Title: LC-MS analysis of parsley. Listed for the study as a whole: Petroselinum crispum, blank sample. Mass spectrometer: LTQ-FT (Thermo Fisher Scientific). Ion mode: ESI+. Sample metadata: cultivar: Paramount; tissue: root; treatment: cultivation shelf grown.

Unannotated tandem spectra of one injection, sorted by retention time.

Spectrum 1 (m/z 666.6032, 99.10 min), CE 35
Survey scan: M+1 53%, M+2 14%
<pre>
329.7186 16.2;
351.6650 17.5;
390.8590 14.4;
431.9233 19.8;
460.8654 13.8;
481.1382 58.8;
482.0486 19.5;
482.3149 16.7;
517.7177 78.5;
519.2163 60.9;
519.5916 18.9;
519.7723 15.2;
520.0953 24.2;
552.7538 21.5;
554.7692 14.2;
560.7504 29.7;
562.0740 78.9;
562.9552 79.9;
614.2979 100.0;
614.4015 22.1;
614.7437 72.8;
614.8963 15.3
</pre>

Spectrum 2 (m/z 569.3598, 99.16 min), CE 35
<pre>
157.8395 5.3;
379.2198 17.1;
383.0399 5.1;
395.0204 6.8;
405.2392 16.4;
448.2594 7.5;
450.1388 5.2;
450.2367 8.8;
479.8491 13.8;
480.3877 5.5;
483.7240 15.6;
518.0920 12.8;
519.2131 22.8;
519.3254 5.2;
522.8688 5.2;
537.2008 7.7;
537.3343 100.0;
556.8350 9.9;
560.3204 10.4;
562.0764 23.1;
562.9573 29.4;
563.8374 13.3
</pre>

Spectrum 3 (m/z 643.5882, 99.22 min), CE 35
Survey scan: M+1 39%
<pre>
189.8961 11.6;
260.2667 11.0;
304.1722 16.7;
450.5074 17.0;
460.6700 11.1;
479.8535 29.2;
487.5116 14.0;
502.7627 12.0;
516.2327 28.1;
516.9724 41.8;
518.0894 24.5;
519.2153 62.4;
520.3429 17.1;
538.7110 11.8;
560.7649 23.0;
561.1971 33.8;
562.9560 13.6;
563.3260 11.1;
563.4116 18.1;
614.3103 100.0;
614.7523 30.9;
615.7989 20.4
</pre>

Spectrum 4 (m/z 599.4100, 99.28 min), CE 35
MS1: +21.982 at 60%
<pre>
206.9764 11.5;
209.7925 11.7;
323.0358 11.9;
323.0625 11.5;
359.7773 11.5;
451.0382 11.6;
480.4957 22.2;
482.4217 11.7;
482.6840 11.9;
482.7787 13.6;
483.0720 24.2;
489.6874 11.2;
494.0359 24.1;
516.9265 14.2;
517.0886 13.7;
517.4756 12.9;
517.7178 100.0;
519.5927 35.5;
560.1716 16.0;
560.3256 36.9;
560.7589 27.3;
561.1968 50.1
</pre>

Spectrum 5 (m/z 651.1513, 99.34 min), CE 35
<pre>
271.0604 37.4;
450.2286 10.9;
479.8528 20.3;
502.7535 11.0;
515.6205 10.4;
516.9739 18.1;
517.7194 17.8;
518.8370 15.5;
519.1149 64.2;
519.2175 10.9;
519.5869 18.1;
520.0894 14.5;
520.8447 14.0;
520.9767 14.9;
562.0758 11.6;
563.8391 12.2;
613.6923 15.1;
614.2990 39.3;
614.7457 42.1;
615.8017 18.4;
632.6196 100.0;
633.6269 39.5
</pre>

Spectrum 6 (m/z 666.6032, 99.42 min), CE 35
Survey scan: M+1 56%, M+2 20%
<pre>
207.8341 17.9;
207.8553 17.5;
267.8677 19.9;
280.8148 17.2;
400.3004 19.5;
430.3245 17.1;
482.7578 16.1;
482.9928 18.6;
486.3273 18.8;
502.5728 19.7;
517.4809 22.2;
517.5872 17.7;
517.7230 72.2;
519.2174 100.0;
520.2054 34.3;
537.4055 18.8;
560.3205 71.4;
561.1967 79.0;
562.0732 78.7;
562.5159 32.0;
606.5044 18.1;
615.8006 30.6
</pre>

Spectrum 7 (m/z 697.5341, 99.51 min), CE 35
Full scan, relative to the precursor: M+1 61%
<pre>
473.2821 28.5;
479.8551 24.7;
480.1657 22.3;
481.1336 23.0;
517.7176 57.4;
518.8391 24.5;
519.2107 57.8;
519.5851 32.2;
520.0899 19.1;
545.3907 18.5;
557.3741 32.2;
558.3837 24.3;
559.3910 58.0;
561.1946 41.8;
563.8349 23.4;
571.3931 25.7;
598.4163 25.5;
610.5663 33.5;
614.3044 100.0;
615.7968 23.1;
671.9679 25.5;
673.2192 29.1
</pre>

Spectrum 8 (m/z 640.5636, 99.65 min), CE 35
<pre>
272.2392 7.0;
369.2616 14.0;
371.2800 23.5;
387.2744 11.9;
389.2905 100.0;
390.2902 7.3;
407.3008 39.9;
479.8569 11.2;
481.1387 12.9;
485.5716 6.6;
517.7203 8.1;
518.4642 9.2;
518.8376 10.3;
519.2135 29.2;
560.3235 15.6;
562.0756 11.9;
611.5273 17.9;
614.3021 35.0;
614.7461 20.5;
621.5472 53.4;
622.5515 17.5;
625.6954 6.6
</pre>

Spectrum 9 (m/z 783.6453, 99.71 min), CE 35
<pre>
410.7523 28.8;
453.3499 100.0;
483.7255 37.5;
518.4678 59.9;
518.8474 38.0;
519.2137 44.8;
520.3467 23.1;
520.7142 31.1;
531.3639 36.8;
560.3251 53.8;
561.1917 34.4;
562.5820 21.7;
563.8392 42.7;
610.5708 54.8;
612.6555 30.0;
614.2789 44.0;
614.3320 42.8;
614.7427 61.6;
671.5294 21.7;
673.2253 40.8;
745.5339 22.7;
747.0970 94.4
</pre>

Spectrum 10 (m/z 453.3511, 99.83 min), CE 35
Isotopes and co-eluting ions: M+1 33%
<pre>
156.1868 21.7;
224.2117 11.2;
228.1527 12.2;
228.2230 9.8;
230.8819 10.3;
238.9848 14.0;
239.0389 12.3;
253.9471 11.4;
291.1605 41.9;
291.1990 11.6;
303.2111 21.3;
308.2938 17.0;
311.6790 11.3;
313.1980 25.0;
315.2129 53.5;
319.2264 11.4;
355.2427 100.0;
369.2579 31.7;
394.8262 14.9;
421.3547 98.8;
433.1902 9.7;
433.2565 10.8
</pre>

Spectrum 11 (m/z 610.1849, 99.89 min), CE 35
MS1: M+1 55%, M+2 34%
<pre>
179.1472 6.8;
258.0306 6.0;
269.2790 5.8;
355.0700 100.0;
355.3148 5.9;
355.3669 5.4;
403.9195 6.0;
479.8509 13.6;
480.3558 6.5;
485.5481 5.8;
512.9227 8.3;
518.3055 5.7;
518.4652 14.2;
519.2139 17.7;
519.5844 12.1;
520.0889 10.0;
520.7167 13.3;
542.3576 7.7;
560.3278 12.3;
560.7617 9.9;
561.0497 5.7;
562.0780 28.4
</pre>

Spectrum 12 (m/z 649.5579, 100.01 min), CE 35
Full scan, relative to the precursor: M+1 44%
<pre>
170.0924 20.9;
284.7836 18.3;
372.0722 19.9;
482.8741 19.4;
503.9915 28.3;
516.2336 38.4;
518.1008 29.5;
518.4675 62.5;
518.8436 39.7;
519.2134 100.0;
519.3438 21.5;
520.5938 28.3;
533.1518 19.6;
550.3779 19.8;
560.3215 57.8;
560.7563 19.7;
561.1949 48.1;
563.8385 43.5;
601.1255 17.8;
607.6071 33.0;
613.6923 40.9;
614.2872 84.1
</pre>

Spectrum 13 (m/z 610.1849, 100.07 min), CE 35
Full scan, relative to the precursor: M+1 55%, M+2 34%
<pre>
207.9761 2.3;
221.0846 5.6;
266.9995 9.8;
281.0508 5.0;
354.9653 2.4;
355.0701 100.0;
355.1617 2.3;
356.0704 72.8;
371.1022 4.6;
430.3956 2.2;
430.4406 2.3;
480.4807 3.6;
480.9360 2.4;
483.0733 3.7;
511.0207 2.5;
517.7209 12.0;
518.0932 2.7;
518.8381 5.3;
519.2177 6.7;
547.0355 2.6;
560.3270 7.7;
563.8415 4.5
</pre>

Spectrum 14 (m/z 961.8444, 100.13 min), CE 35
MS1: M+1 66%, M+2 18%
<pre>
517.0906 11.0;
518.4669 27.9;
518.8401 16.0;
519.2171 28.8;
519.2715 8.8;
520.7180 14.9;
559.4525 14.2;
560.3199 19.9;
562.0741 36.5;
614.2885 54.3;
614.7439 29.9;
625.5776 100.0;
673.2189 28.3;
677.0219 31.4;
688.7730 9.5;
750.1993 13.4;
815.3813 8.9;
839.1725 14.7;
921.4271 20.3;
930.9623 9.6;
932.0054 9.3;
959.6818 24.7
</pre>

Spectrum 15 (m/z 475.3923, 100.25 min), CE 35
<pre>
184.8673 45.1;
184.8796 51.3;
190.1128 37.7;
207.0933 54.4;
232.8985 51.9;
232.9138 45.4;
232.9463 43.2;
233.2514 38.1;
243.0223 44.6;
259.9080 36.2;
261.3225 53.1;
304.8033 54.8;
345.1093 46.1;
345.2618 40.5;
394.9162 100.0;
434.3349 41.6;
448.5340 97.6;
456.6867 37.8;
460.7114 54.2;
460.9668 41.9;
462.3289 51.5;
462.4924 41.5
</pre>

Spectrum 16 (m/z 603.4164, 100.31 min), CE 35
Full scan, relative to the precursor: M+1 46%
<pre>
163.8155 12.5;
261.9660 15.7;
374.8308 11.2;
451.2621 34.5;
477.2728 19.7;
480.4954 33.4;
481.1371 36.0;
516.2408 19.3;
517.7204 94.3;
518.4666 46.5;
519.2147 71.4;
519.5938 21.4;
520.3318 11.1;
520.7161 11.0;
559.4500 22.6;
560.3224 44.8;
561.2024 50.7;
562.0755 65.8;
563.4937 11.0;
563.8325 27.5;
585.4069 100.0;
585.5645 11.9
</pre>

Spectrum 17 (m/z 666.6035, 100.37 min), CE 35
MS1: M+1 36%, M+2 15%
<pre>
201.0690 14.0;
416.8304 14.2;
431.0408 20.2;
432.3832 17.2;
483.7263 28.7;
516.8593 14.7;
516.9736 24.4;
517.7211 67.9;
518.0917 15.7;
518.8398 33.3;
519.5856 30.3;
519.9601 24.1;
520.2183 41.6;
520.8491 26.7;
560.3221 43.7;
561.1989 36.2;
562.6972 22.2;
582.5112 16.2;
597.3854 14.3;
610.5686 39.4;
613.6887 38.3;
614.2563 100.0
</pre>

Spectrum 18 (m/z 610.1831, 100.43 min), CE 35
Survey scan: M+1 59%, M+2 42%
<pre>
214.1455 14.4;
355.0702 100.0;
356.0338 14.4;
356.0714 64.0;
357.0672 69.4;
450.5096 35.8;
479.8546 26.2;
516.9759 69.1;
517.7210 74.5;
518.8378 38.9;
519.2138 95.7;
519.9688 21.4;
520.0836 23.2;
520.3486 28.4;
560.2241 15.7;
560.3221 54.8;
561.1971 57.0;
563.8354 45.1;
584.7591 15.9;
584.8236 14.6;
589.6445 22.7;
589.8149 18.4
</pre>

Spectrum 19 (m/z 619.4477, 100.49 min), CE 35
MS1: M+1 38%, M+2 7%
<pre>
203.8476 2.2;
272.0555 2.5;
305.0860 3.2;
409.2484 100.0;
409.4281 2.2;
428.2206 2.2;
500.9991 2.7;
501.6595 2.3;
517.2905 2.2;
517.4795 2.1;
517.7183 13.7;
519.2136 15.3;
520.3430 4.8;
542.6244 3.1;
560.3250 8.0;
562.0754 10.4;
562.5257 4.4;
563.8382 7.3;
602.9093 3.5;
614.0623 2.2;
614.2730 16.3;
614.7420 8.2
</pre>

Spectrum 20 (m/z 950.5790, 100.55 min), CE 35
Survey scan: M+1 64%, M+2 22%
<pre>
394.8954 35.0;
516.9761 40.4;
517.7203 100.0;
517.8577 24.9;
518.0941 28.3;
519.2143 70.7;
559.4533 24.4;
560.3235 51.4;
563.8388 49.5;
613.6997 34.6;
614.2861 95.1;
614.7396 54.8;
616.4380 27.5;
672.7014 18.0;
673.2283 57.7;
721.9737 20.9;
748.6523 28.0;
750.2067 72.1;
839.1642 31.3;
844.4201 18.2;
845.0747 21.3;
921.4294 58.3
</pre>

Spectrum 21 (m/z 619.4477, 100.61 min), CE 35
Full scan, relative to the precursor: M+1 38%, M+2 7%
<pre>
375.0712 13.1;
409.2502 100.0;
436.2694 12.3;
437.2366 41.9;
480.5041 17.0;
482.1031 24.7;
483.7189 22.9;
516.9758 52.4;
517.3777 24.2;
517.5973 21.1;
518.4641 27.1;
518.8389 26.8;
519.2150 22.8;
519.3444 13.2;
537.5055 13.0;
552.3023 12.1;
560.9943 16.9;
561.1965 59.3;
614.2960 88.5;
614.7477 17.4;
615.7922 12.3;
619.4439 49.4
</pre>

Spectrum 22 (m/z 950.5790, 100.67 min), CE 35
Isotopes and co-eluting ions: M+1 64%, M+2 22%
<pre>
477.3160 20.3;
480.4943 32.8;
481.2545 27.4;
483.7230 42.9;
516.9760 100.0;
519.2125 43.8;
519.9684 33.6;
520.0806 22.8;
520.2189 25.2;
520.3384 32.3;
520.7122 51.6;
562.0765 76.5;
562.9566 97.8;
612.0780 24.0;
614.2963 91.6;
677.0220 88.4;
747.0953 40.1;
748.6525 60.0;
750.2130 87.0;
839.1742 36.2;
840.1409 31.8;
921.4355 41.9
</pre>

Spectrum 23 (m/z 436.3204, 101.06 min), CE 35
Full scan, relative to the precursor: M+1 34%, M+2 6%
<pre>
391.2629 100.0
</pre>

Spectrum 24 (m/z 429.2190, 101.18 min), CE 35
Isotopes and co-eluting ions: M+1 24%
<pre>
140.1741 4.5;
146.8578 3.9;
171.8442 4.4;
210.9033 4.4;
249.8380 4.7;
274.0380 4.7;
299.0896 5.6;
315.2517 8.9;
316.1234 4.4;
316.2583 12.2;
322.2581 4.2;
322.2943 4.3;
325.3306 10.8;
327.6964 7.8;
340.8672 4.6;
341.0183 100.0;
341.1730 4.2;
343.2046 3.8;
354.0331 4.3;
358.9450 3.8;
358.9873 4.5;
359.0256 9.9
</pre>

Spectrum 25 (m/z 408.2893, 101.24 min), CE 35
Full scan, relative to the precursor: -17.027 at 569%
<pre>
116.9329 37.5;
121.9043 32.9;
163.8821 23.6;
165.9628 31.0;
165.9756 24.2;
203.9316 30.0;
231.0380 25.9;
258.7273 47.3;
259.2265 25.9;
262.0432 31.3;
269.3235 26.1;
278.0716 31.2;
283.1461 28.2;
283.1876 25.2;
298.0504 29.1;
326.3265 51.6;
335.1743 30.6;
379.0789 25.6;
390.2524 31.1;
390.3192 100.0;
395.4006 27.6;
395.4517 26.9
</pre>

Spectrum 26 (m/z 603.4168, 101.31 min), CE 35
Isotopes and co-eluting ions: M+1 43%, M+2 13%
<pre>
163.8230 19.5;
323.0270 14.1;
409.2494 100.0;
410.3203 15.7;
425.2767 35.2;
483.3347 13.3;
483.7275 31.2;
514.3188 12.7;
516.9773 34.5;
517.0978 12.6;
517.5904 21.8;
517.7169 27.4;
518.8397 15.7;
519.2104 29.1;
519.5844 26.6;
536.6081 13.0;
548.5261 15.0;
561.1971 62.7;
562.0743 21.3;
562.9564 39.4;
563.8397 30.8;
598.2413 13.6
</pre>

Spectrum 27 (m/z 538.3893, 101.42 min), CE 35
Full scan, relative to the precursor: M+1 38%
<pre>
168.9246 8.8;
178.0001 13.3;
193.8476 9.1;
219.7597 7.7;
249.7844 8.0;
281.2955 100.0;
282.2795 33.5;
282.3015 10.0;
299.3066 36.2;
301.3437 8.3;
355.9114 7.4;
373.6991 8.7;
417.8766 8.6;
436.9969 11.0;
517.7181 13.4;
518.4609 14.1;
519.2139 32.7;
519.5837 11.2;
519.8458 9.3;
520.2165 10.4;
520.3362 9.1;
520.7233 15.1
</pre>

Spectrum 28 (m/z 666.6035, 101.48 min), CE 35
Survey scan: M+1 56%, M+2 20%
<pre>
434.1667 15.6;
450.5043 34.4;
481.1359 66.4;
481.5691 17.2;
502.4705 20.4;
516.1592 15.5;
516.2332 25.4;
518.1002 29.1;
519.2148 59.5;
519.5964 23.3;
520.0858 19.8;
520.2157 31.3;
520.3488 17.7;
520.5743 16.4;
520.7250 27.1;
544.6669 16.9;
559.9000 28.8;
560.3245 63.9;
561.1991 68.2;
562.9561 100.0;
610.5780 40.2;
611.4445 16.3
</pre>

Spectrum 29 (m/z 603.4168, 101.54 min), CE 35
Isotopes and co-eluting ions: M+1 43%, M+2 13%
<pre>
323.8135 9.6;
327.6595 7.9;
345.2549 48.3;
410.3440 9.7;
425.2742 14.7;
451.2603 100.0;
452.2608 18.9;
469.3778 20.3;
477.2712 11.1;
497.2645 7.3;
502.3713 7.6;
502.6149 9.3;
517.3515 8.2;
517.7192 33.0;
518.8423 8.9;
519.2151 28.4;
520.3397 10.2;
520.3832 9.2;
561.2007 23.5;
562.9557 26.7;
585.4042 31.8;
586.4075 7.0
</pre>

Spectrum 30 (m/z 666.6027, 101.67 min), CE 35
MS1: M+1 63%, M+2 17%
<pre>
355.7056 12.1;
392.0216 14.8;
425.2771 40.9;
471.7473 20.9;
474.4653 16.2;
480.1725 20.9;
483.7226 27.7;
509.4131 12.3;
516.9787 62.7;
517.6611 12.2;
517.7194 72.7;
518.4135 13.7;
518.4697 25.6;
518.8407 12.8;
518.9694 16.0;
554.5118 12.2;
559.4468 29.0;
563.7474 20.6;
612.6508 28.4;
614.2781 100.0;
615.8098 22.6;
658.5807 15.4
</pre>

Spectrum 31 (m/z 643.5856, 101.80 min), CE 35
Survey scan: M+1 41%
<pre>
394.8835 29.2;
479.8516 43.2;
480.4947 40.5;
502.5789 38.5;
516.9765 77.9;
518.8422 26.0;
519.2139 96.3;
519.5853 34.8;
520.0857 21.8;
520.3499 27.0;
554.3001 20.0;
559.4537 36.7;
560.3251 60.5;
561.2614 19.0;
562.0787 31.0;
562.9555 100.0;
563.5472 19.3;
563.8451 35.4;
610.5720 35.9;
612.6427 25.5;
613.6971 31.1;
614.7480 82.8
</pre>

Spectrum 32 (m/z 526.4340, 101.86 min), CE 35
<pre>
142.0529 14.6;
175.9318 17.0;
297.2988 19.3;
302.1340 24.2;
327.1022 15.6;
327.2020 76.5;
368.0966 15.5;
368.1349 17.1;
425.2826 45.7;
428.4732 14.8;
450.5123 31.4;
464.1805 18.9;
481.5645 15.2;
482.1059 16.5;
483.0812 30.8;
485.4028 29.3;
499.5699 21.2;
518.4649 43.2;
518.7064 20.6;
518.8438 38.4;
519.2157 100.0;
519.5880 45.4
</pre>

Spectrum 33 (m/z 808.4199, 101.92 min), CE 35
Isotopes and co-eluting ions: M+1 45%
<pre>
388.2117 2.1;
420.1850 1.4;
431.2926 1.7;
463.2294 1.3;
481.7814 1.3;
483.7241 1.4;
491.2221 8.1;
501.3372 3.4;
518.8412 1.3;
519.2133 2.7;
548.2433 5.0;
560.3365 2.6;
562.0748 2.4;
562.9556 2.3;
566.2530 100.0;
578.2518 4.5;
614.3062 3.9;
614.7401 2.1;
630.3799 2.1;
675.7577 1.5;
705.3879 1.2;
733.3904 4.1
</pre>

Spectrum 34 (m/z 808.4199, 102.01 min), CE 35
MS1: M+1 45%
<pre>
259.1689 1.5;
388.2134 1.6;
420.1847 1.5;
431.2940 2.2;
463.2266 1.6;
491.2213 7.8;
492.2263 1.5;
501.3366 3.3;
516.9748 2.5;
517.7205 3.3;
548.2427 4.8;
562.9555 3.4;
566.2539 100.0;
567.2572 21.9;
578.2565 4.3;
579.2679 1.4;
610.5735 1.8;
614.2999 4.5;
630.3793 3.2;
677.0219 1.5;
705.3976 1.7;
733.3896 2.9
</pre>

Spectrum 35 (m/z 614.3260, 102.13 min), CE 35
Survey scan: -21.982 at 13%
<pre>
182.0702 31.2;
215.7620 20.2;
215.7936 19.5;
385.1082 28.0;
436.3558 19.5;
479.8695 39.8;
481.1367 66.7;
482.0015 18.8;
483.7259 49.0;
504.1183 20.4;
516.9774 99.2;
519.2194 53.3;
522.6606 20.5;
528.6195 37.4;
534.8065 20.5;
539.2076 22.5;
551.6300 19.6;
559.3016 23.6;
560.3226 50.5;
562.0748 37.5;
562.9584 100.0;
610.5754 66.9
</pre>

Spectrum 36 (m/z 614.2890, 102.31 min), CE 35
<pre>
205.8350 17.5;
387.9549 24.3;
450.7981 25.3;
480.1701 16.1;
480.4950 47.2;
483.7275 31.9;
504.9436 26.2;
516.9753 73.8;
517.3467 26.7;
517.7173 75.4;
519.2156 100.0;
519.5933 29.7;
542.5211 19.3;
542.5727 25.3;
560.1952 19.4;
560.3277 57.4;
560.4020 17.4;
561.9993 21.0;
562.9569 47.1;
568.0018 16.5;
610.5688 33.0;
612.2933 18.0
</pre>

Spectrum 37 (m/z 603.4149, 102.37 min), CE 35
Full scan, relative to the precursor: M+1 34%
<pre>
170.1498 16.9;
227.2060 19.0;
409.2466 43.3;
425.2799 50.2;
450.7838 19.0;
460.8512 17.0;
476.3554 15.5;
480.1765 25.7;
486.9752 24.2;
516.9739 51.5;
518.0956 37.9;
519.2181 33.8;
519.5939 35.6;
525.5760 20.5;
535.9139 19.8;
547.7756 15.3;
561.0652 16.4;
562.5117 21.8;
562.9543 100.0;
569.0352 16.8;
584.6064 16.4;
585.4091 42.4
</pre>

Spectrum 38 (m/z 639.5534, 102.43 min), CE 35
<pre>
369.2651 23.5;
371.2800 46.3;
373.2962 21.2;
387.2773 14.3;
389.2905 100.0;
390.2909 13.4;
407.3015 34.0;
425.2685 14.8;
482.1034 12.6;
516.8572 9.5;
516.9754 30.1;
517.7226 36.3;
518.4634 9.2;
519.2145 39.6;
520.7190 15.0;
560.3220 26.2;
562.9547 23.1;
611.5278 46.0;
613.6953 16.1;
614.2762 51.4;
621.5468 44.9;
622.5518 18.8
</pre>

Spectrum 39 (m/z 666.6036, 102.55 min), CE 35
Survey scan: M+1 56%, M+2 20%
<pre>
269.2693 13.5;
451.0678 18.0;
481.0188 15.5;
483.0756 27.6;
487.7542 18.7;
519.5891 32.1;
520.3401 32.2;
536.3668 18.2;
559.4527 25.0;
560.3253 62.4;
561.0533 16.0;
561.1931 51.0;
562.9568 41.3;
563.1810 17.6;
606.8956 15.0;
612.2978 13.3;
612.6479 54.0;
613.6944 32.8;
614.2805 100.0;
614.7449 75.3;
627.0875 24.8;
648.6048 32.3
</pre>

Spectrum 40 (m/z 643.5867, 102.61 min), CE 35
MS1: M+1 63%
<pre>
239.0506 10.5;
255.1399 10.2;
272.8617 11.3;
451.0702 20.5;
465.2008 10.4;
482.5150 15.0;
482.6821 11.2;
499.9297 13.2;
516.9759 37.9;
517.7206 69.9;
518.0924 14.3;
519.2177 36.0;
543.2892 10.9;
559.9766 15.5;
560.3221 38.7;
562.9564 54.2;
601.7636 15.1;
612.6498 32.5;
613.6930 26.0;
614.2759 100.0;
614.3693 13.0;
614.7455 19.0
</pre>

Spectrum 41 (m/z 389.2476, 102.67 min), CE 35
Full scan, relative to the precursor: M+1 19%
<pre>
126.9036 8.0;
137.0085 29.0;
149.0234 53.4;
153.0032 13.9;
153.0114 4.4;
166.9620 5.0;
167.0154 4.6;
167.0339 31.5;
177.1352 6.3;
198.0455 5.2;
234.8189 4.5;
235.0453 4.4;
235.0884 5.2;
235.1119 100.0;
263.1414 5.5;
263.2688 4.4;
279.1589 74.4;
298.2245 5.5;
305.1497 7.3;
347.2368 15.1;
361.2163 6.5;
361.2524 7.9
</pre>

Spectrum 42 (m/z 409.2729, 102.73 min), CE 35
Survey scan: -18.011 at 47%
<pre>
253.1222 16.8;
266.1254 12.1;
281.1534 15.1;
297.1487 29.2;
298.1521 48.2;
300.1682 25.4;
309.1497 24.5;
310.1520 66.4;
314.1829 18.8;
317.2103 17.1;
333.2220 15.2;
338.2566 24.4;
348.2415 11.9;
351.2327 41.9;
352.2346 16.4;
377.2499 12.4;
377.3270 100.0;
380.2310 49.4;
380.2682 31.2;
390.2520 44.7;
390.3189 15.8;
391.2643 65.9
</pre>

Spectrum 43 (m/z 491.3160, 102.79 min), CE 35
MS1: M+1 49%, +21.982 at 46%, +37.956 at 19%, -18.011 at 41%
<pre>
230.0103 16.0;
327.6529 35.9;
333.4107 19.6;
337.9992 13.2;
401.9344 14.5;
415.8829 16.5;
420.0810 15.8;
420.1408 17.4;
423.6952 17.5;
425.2766 25.3;
425.3864 15.2;
430.2243 100.0;
430.3119 14.8;
434.8486 18.4;
443.7151 16.2;
443.7558 13.4;
452.0854 17.0;
452.2333 13.5;
463.8408 16.8;
463.8900 13.2;
479.8484 32.8;
482.0974 37.7
</pre>

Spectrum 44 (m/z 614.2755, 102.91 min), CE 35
<pre>
189.7830 16.6;
243.3020 13.9;
394.8409 16.3;
425.2641 36.6;
450.5081 27.5;
480.2594 14.6;
495.1679 14.4;
516.7274 30.9;
516.9722 49.2;
517.7198 79.3;
518.4637 36.6;
518.5860 16.5;
518.8459 40.2;
519.2148 100.0;
519.5845 25.6;
519.9202 14.3;
520.3416 25.3;
531.2499 21.8;
531.5471 15.1;
552.8550 19.1;
594.3853 15.5;
612.4417 14.7
</pre>

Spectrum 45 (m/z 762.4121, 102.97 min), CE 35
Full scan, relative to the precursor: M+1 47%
<pre>
276.8739 19.7;
277.1232 23.3;
311.1431 28.0;
480.4933 41.1;
516.9737 62.3;
517.3421 19.3;
518.2657 27.0;
518.4647 53.0;
519.2141 100.0;
520.3455 33.8;
520.9656 29.6;
546.3198 21.4;
560.3211 33.5;
561.1947 62.7;
563.8391 46.3;
572.3511 28.4;
610.2945 44.5;
613.6952 51.2;
614.2879 90.0;
614.7437 62.2;
674.4797 24.7;
691.0777 46.3
</pre>

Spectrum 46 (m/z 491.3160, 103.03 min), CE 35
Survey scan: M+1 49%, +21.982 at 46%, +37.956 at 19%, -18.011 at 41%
<pre>
139.9907 23.5;
188.8722 26.0;
188.8992 27.8;
283.0553 27.3;
283.1349 26.8;
300.3593 22.2;
314.9654 22.0;
323.6999 22.3;
323.7748 29.9;
325.2944 29.9;
393.2989 28.5;
415.2621 48.6;
425.2734 100.0;
433.6673 32.9;
465.9580 33.7;
466.2137 24.9;
480.4965 86.6
</pre>

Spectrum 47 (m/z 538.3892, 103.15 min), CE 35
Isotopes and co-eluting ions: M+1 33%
<pre>
201.8315 9.7;
214.7941 15.0;
281.2956 100.0;
282.2798 21.9;
299.2874 11.0;
299.3061 41.1;
420.9812 17.8;
425.2852 21.5;
460.8439 10.6;
480.1756 13.6;
480.4816 12.1;
480.8164 9.6;
483.0793 20.9;
483.7242 13.0;
517.7159 11.1;
518.4634 22.4;
518.8396 23.4;
519.2144 66.7;
519.5905 24.6;
519.6748 14.1;
534.1186 10.1;
534.2999 9.4
</pre>

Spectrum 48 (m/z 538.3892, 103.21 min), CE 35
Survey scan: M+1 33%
<pre>
192.7763 15.0;
228.8765 16.2;
256.2018 24.3;
273.7626 18.0;
394.9337 20.1;
414.9073 17.3;
414.9485 32.0;
423.7659 21.4;
425.2739 37.5;
425.3731 19.8;
436.0279 29.3;
436.0736 18.0;
445.4000 15.9;
479.8697 35.1;
480.4919 50.8;
483.7261 25.2;
483.7555 21.1;
502.7128 17.8;
512.1088 25.7;
517.7194 100.0;
518.4649 44.6;
523.2400 15.7
</pre>

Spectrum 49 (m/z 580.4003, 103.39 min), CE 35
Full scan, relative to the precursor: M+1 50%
<pre>
178.2131 19.4;
237.2319 19.6;
312.3280 19.1;
394.9211 19.3;
480.4944 38.5;
483.7230 40.1;
485.3406 42.6;
517.5859 18.6;
517.7180 100.0;
518.4620 30.5;
518.8410 33.2;
518.9443 18.2;
519.2134 93.0;
519.2720 20.8;
520.7176 34.4;
520.9693 21.6;
549.0712 22.1;
560.3250 31.2;
560.7681 33.3;
562.0759 70.2;
562.3223 22.1;
562.9600 66.7
</pre>

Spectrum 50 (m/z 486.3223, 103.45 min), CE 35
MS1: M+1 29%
<pre>
143.1662 29.1;
159.8068 30.1;
162.8607 25.6;
163.8243 43.2;
170.1513 27.7;
186.9213 29.4;
186.9562 25.2;
289.1377 36.9;
289.1844 31.4;
289.2033 25.8;
368.4547 26.1;
374.2418 35.7;
374.3829 29.3;
374.4146 25.7;
387.2312 100.0;
388.3538 29.2;
388.4488 39.8;
394.8800 54.1;
442.9555 37.4;
443.0088 27.4;
460.7347 28.0;
460.8297 27.8
</pre>

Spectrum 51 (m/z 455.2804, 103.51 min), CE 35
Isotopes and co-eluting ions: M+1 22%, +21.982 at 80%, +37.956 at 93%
<pre>
115.9013 2.1;
125.9879 3.1;
179.8517 1.8;
230.8206 3.4;
285.1491 4.1;
323.1858 6.1;
337.8221 2.6;
377.2484 10.4;
380.2581 18.3;
381.2600 5.2;
388.0782 2.1;
389.3247 2.1;
391.2650 4.3;
394.9237 4.0;
421.8178 2.6;
422.2697 100.0;
422.3446 2.5;
423.2682 14.3;
423.2945 19.6;
423.3542 2.7;
437.2723 2.8;
439.1890 1.9
</pre>

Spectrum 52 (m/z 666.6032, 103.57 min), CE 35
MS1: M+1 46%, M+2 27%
<pre>
292.7607 14.4;
292.7931 19.2;
344.6929 14.5;
479.8527 32.6;
480.4949 30.2;
481.1337 59.6;
483.7253 31.3;
517.0695 25.2;
517.7189 15.9;
518.8412 49.9;
525.1795 20.1;
525.4692 16.6;
534.1705 19.3;
552.8332 46.9;
560.3268 56.8;
562.0733 81.6;
562.9556 100.0;
563.8409 39.4;
614.7512 37.4;
663.8379 19.7;
664.1257 16.8;
664.2380 19.3
</pre>

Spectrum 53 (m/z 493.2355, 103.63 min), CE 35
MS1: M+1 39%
<pre>
125.9749 30.2;
128.0430 36.5;
179.0341 28.6;
201.1503 31.3;
205.9731 33.2;
260.0116 35.7;
260.0284 30.9;
267.0784 100.0;
277.7038 33.1;
368.6655 30.7;
369.2367 25.9;
425.2835 95.2;
432.2006 26.9;
479.4963 28.0;
479.8534 33.3;
479.8924 29.2;
481.7407 34.8;
481.8877 37.3;
482.1064 41.0;
482.4285 46.5;
482.7236 31.7;
482.7854 27.8
</pre>

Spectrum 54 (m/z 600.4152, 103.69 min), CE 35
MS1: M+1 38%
<pre>
221.1323 11.4;
221.1527 24.9;
377.2473 19.2;
425.2926 25.4;
476.9496 12.0;
480.4929 15.8;
481.1367 18.9;
507.3456 100.0;
508.3506 32.2;
517.3352 12.8;
517.5902 14.4;
517.7112 12.3;
518.4626 31.4;
519.2108 32.3;
519.5908 18.9;
520.7178 15.5;
520.9645 15.8;
560.3239 42.6;
562.9548 46.0;
563.8339 19.3;
581.3985 39.4;
582.4026 24.5
</pre>

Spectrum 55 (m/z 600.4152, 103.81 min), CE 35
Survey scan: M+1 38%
<pre>
173.1347 27.3;
174.2058 23.5;
207.8429 20.4;
295.9901 37.4;
394.8221 20.7;
396.2272 19.8;
425.2829 42.9;
429.4945 19.9;
483.7288 22.0;
516.7272 22.9;
517.7200 89.1;
518.0882 41.5;
518.8389 38.0;
519.1079 18.4;
519.2103 90.2;
552.6381 20.6;
560.3227 67.3;
561.6302 29.3;
562.9564 100.0;
563.8334 38.2;
581.7576 18.9;
582.4029 95.8
</pre>

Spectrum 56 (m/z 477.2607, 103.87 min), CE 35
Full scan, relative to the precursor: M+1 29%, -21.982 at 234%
<pre>
122.1336 10.0;
220.0194 9.9;
251.1050 28.3;
271.0952 20.3;
279.0993 100.0;
305.6838 11.2;
325.1406 72.9;
325.1742 9.8;
334.3042 10.6;
414.2398 11.9;
417.2747 22.3;
418.0872 13.1;
418.1679 8.2;
418.2370 8.9;
419.2097 8.5;
419.2746 10.8;
419.3165 23.4;
424.0999 10.6;
425.2926 24.2;
445.2369 38.0;
449.1218 11.0;
449.2635 20.1
</pre>

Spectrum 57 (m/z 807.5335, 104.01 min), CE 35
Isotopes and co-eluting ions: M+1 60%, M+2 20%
<pre>
233.7835 13.3;
311.2499 13.2;
410.4126 19.9;
415.1901 15.3;
415.2608 56.3;
481.1343 28.7;
482.1030 20.9;
517.7190 91.8;
518.0947 25.4;
518.4663 26.2;
518.8439 26.0;
519.2158 27.2;
560.3273 40.6;
560.7697 14.7;
562.5142 13.5;
562.6639 13.6;
562.9589 52.0;
612.6471 45.5;
613.6981 20.1;
614.3016 100.0;
614.7469 40.0;
747.0884 32.8
</pre>

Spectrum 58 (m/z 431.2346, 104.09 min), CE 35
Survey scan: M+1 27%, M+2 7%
<pre>
133.0123 44.4;
133.0224 47.0;
147.9641 67.6;
148.0816 47.9;
161.0333 62.0;
188.7873 86.8;
210.8242 49.3;
212.9244 61.4;
216.8648 43.4;
216.8726 42.7;
216.8757 43.7;
219.8363 65.4;
257.0903 44.9;
265.8385 46.3;
297.9468 75.2;
314.0227 49.6;
327.6637 100.0;
369.1000 54.9;
379.3893 69.2;
388.8336 50.8;
388.9284 59.3;
425.2832 93.3
</pre>

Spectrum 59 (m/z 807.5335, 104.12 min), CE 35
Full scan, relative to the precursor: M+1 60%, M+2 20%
<pre>
415.2614 57.7;
425.2810 17.1;
517.7195 62.8;
518.0930 27.2;
518.4664 28.1;
518.8423 28.2;
519.2145 44.3;
520.2190 18.7;
520.9750 15.1;
538.1061 18.6;
560.3239 23.4;
560.7654 16.0;
562.0739 53.5;
562.5129 20.9;
562.9586 61.5;
564.7216 13.7;
614.2845 100.0;
615.7866 20.0;
671.9675 25.0;
747.0887 30.6;
748.6490 38.1;
751.7786 17.1
</pre>

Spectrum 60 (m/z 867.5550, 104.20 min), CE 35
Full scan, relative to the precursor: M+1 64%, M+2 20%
<pre>
445.2705 28.7;
450.5075 25.3;
516.7298 23.7;
516.9747 63.2;
517.5983 28.8;
517.7197 68.0;
518.4678 36.8;
519.2170 85.1;
559.4636 22.2;
560.3248 45.5;
561.1979 56.4;
562.9568 64.1;
563.8412 42.4;
612.6489 48.4;
613.6985 32.2;
614.2888 100.0;
614.7441 54.2;
675.7542 34.6;
677.0262 31.6;
747.0977 29.5;
750.2146 31.5;
846.0828 42.2
</pre>

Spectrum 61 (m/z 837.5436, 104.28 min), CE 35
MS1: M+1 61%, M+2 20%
<pre>
455.1319 20.1;
460.7437 21.3;
480.1675 21.1;
480.4906 26.1;
481.1332 49.5;
502.5941 34.7;
517.7211 100.0;
518.8409 27.2;
519.2164 88.7;
520.2082 21.7;
520.3395 33.4;
562.9574 81.1;
614.2973 96.4;
614.7469 56.0;
615.7881 37.2;
675.7489 62.5;
676.3954 20.0;
740.7773 21.2;
747.0913 47.4;
748.6413 39.9;
750.6991 20.2;
782.4565 17.9
</pre>

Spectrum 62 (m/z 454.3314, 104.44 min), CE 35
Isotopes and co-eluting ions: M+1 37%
<pre>
128.1133 21.6;
159.9711 27.7;
163.8271 50.8;
182.1224 22.9;
185.0734 25.9;
208.8294 25.2;
222.8662 49.2;
248.8327 36.8;
248.8798 26.7;
248.9239 27.1;
269.2491 22.9;
269.2896 45.0;
282.3524 22.2;
302.2393 24.7;
304.9296 39.4;
385.8455 24.6;
419.2020 22.2;
419.2463 31.1;
419.3270 26.3;
425.2825 100.0;
445.9447 22.5;
446.0653 29.2
</pre>

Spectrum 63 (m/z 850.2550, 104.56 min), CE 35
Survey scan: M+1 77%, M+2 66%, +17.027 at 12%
<pre>
425.2899 31.0;
480.4983 26.5;
516.2297 19.2;
517.3492 30.9;
517.7158 20.7;
518.0916 33.6;
518.8423 27.8;
519.2162 51.3;
520.7188 30.7;
522.1996 18.7;
528.2818 19.3;
552.8522 25.5;
560.3224 44.8;
561.1978 54.8;
562.5054 20.8;
562.9572 26.6;
614.2976 100.0;
614.7480 59.9;
748.6528 46.5;
750.2111 64.1;
846.0861 25.5;
847.0695 31.8
</pre>
